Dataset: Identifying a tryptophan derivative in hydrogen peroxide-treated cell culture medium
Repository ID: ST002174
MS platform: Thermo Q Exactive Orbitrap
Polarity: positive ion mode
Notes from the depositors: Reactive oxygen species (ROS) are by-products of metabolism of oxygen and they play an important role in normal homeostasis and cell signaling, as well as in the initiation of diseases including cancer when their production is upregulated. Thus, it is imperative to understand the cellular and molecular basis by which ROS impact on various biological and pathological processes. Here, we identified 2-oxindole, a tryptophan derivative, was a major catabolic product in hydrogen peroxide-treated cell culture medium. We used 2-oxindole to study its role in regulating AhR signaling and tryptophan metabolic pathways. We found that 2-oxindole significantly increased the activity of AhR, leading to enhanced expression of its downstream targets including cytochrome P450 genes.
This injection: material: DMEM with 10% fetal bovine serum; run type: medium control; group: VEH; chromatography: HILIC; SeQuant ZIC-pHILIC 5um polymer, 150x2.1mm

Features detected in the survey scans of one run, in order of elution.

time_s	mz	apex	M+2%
673	89.0423	1.8e5	-
673	527.1357	1.7e5	-
673	88.1031	1.4e5	-
673	134.8765	1.1e5	-
673	151.5785	1.1e5	-
673	127.0213	1.1e5	-
673	267.0970	9.3e4	-
673	131.0741	8.4e4	-
673	424.1028	7.5e4	-
675	151.1237	1.9e5	-
675	152.6096	1.1e5	-
675	134.0916	1.1e5	-
675	299.1584	1.1e5	-
675	117.0562	1.1e5	-
675	134.6361	7.5e4	-
676	361.1815	2.1e5	-
676	176.1353	9.6e4	-
676	212.1515	7.9e4	-
678	311.1452	2.5e5	-
678	152.0709	1.4e5	-
678	294.1533	1.2e5	-
679	335.1580	3.3e5	-
679	278.0908	1.8e5	-
679	174.0858	1.4e5	-
681	107.0656	8.6e4	-
682	89.0553	3.2e5	-
682	151.0363	2.5e5	-
682	336.1419	2.3e5	-
682	448.2162	1.6e5	-
682	148.0929	1.4e5	-
682	148.0271	1.3e5	-
684	183.7706	3.6e5	-
684	184.3749	3.4e5	-
684	183.9062	2.7e5	-
684	184.2390	2.4e5	-
684	151.0374	2.3e5	-
684	353.4302	1.7e5	-
684	184.1385	1.4e5	-
684	105.0653	1.3e5	-
684	412.1120	1.3e5	-
684	115.4046	1.2e5	-
686	264.0466	3.5e5	-
686	184.2474	3.2e5	-
686	103.0587	3.0e5	-
686	184.0340	2.4e5	-
686	183.3891	2.4e5	-
686	184.1282	2.3e5	-
686	264.0538	2.2e5	-
686	166.0622	2.1e5	-
686	628.3104	1.8e5	-
686	904.7843	1.6e5	-
686	183.5750	1.6e5	-
686	133.8426	1.5e5	-
686	133.8408	1.1e5	-
687	183.3875	3.1e5	-
687	184.7604	2.8e5	-
687	157.0777	1.7e5	-
687	353.4253	1.6e5	-
687	115.4035	1.6e5	-
687	279.2514	1.5e5	-
687	88.3562	1.4e5	-
687	461.6155	1.3e5	-
687	628.3200	1.3e5	-
687	69.8126	9.5e4	-
687	80.9738	8.1e4	-
689	183.8990	3.2e5	-
689	733.2695	3.0e5	-
689	184.1055	3.0e5	-
689	184.2485	2.0e5	-
689	184.2501	1.9e5	-
689	100.5301	1.1e5	-
689	78.2671	9.2e4	-
691	572.1865	3.5e5	-
691	592.1603	3.1e5	-
691	561.1949	2.5e5	-
691	652.7274	1.9e5	-
691	461.6237	1.4e5	-
692	378.1226	2.6e5	-
692	386.1115	2.4e5	-
692	183.8971	2.4e5	-
692	641.7368	2.1e5	-
692	265.0791	1.9e5	-
692	183.9204	1.5e5	-
692	469.6548	1.5e5	-
692	562.1765	1.0e5	-
692	69.0341	8.3e4	-
693	120.1020	3.3e5	-
693	207.0581	2.2e5	-
693	286.5901	2.0e5	-
693	477.6443	1.7e5	-
693	100.0761	1.1e5	-
693	125.0823	6.9e4	-
695	294.5789	2.4e5	-
695	578.2260	2.3e5	-
695	91.0580	2.1e5	-
695	366.0232	1.5e5	-
695	307.5742	1.5e5	-
695	261.9726	1.2e5	-
696	222.0284	3.1e5	-
696	449.0870	2.1e5	-
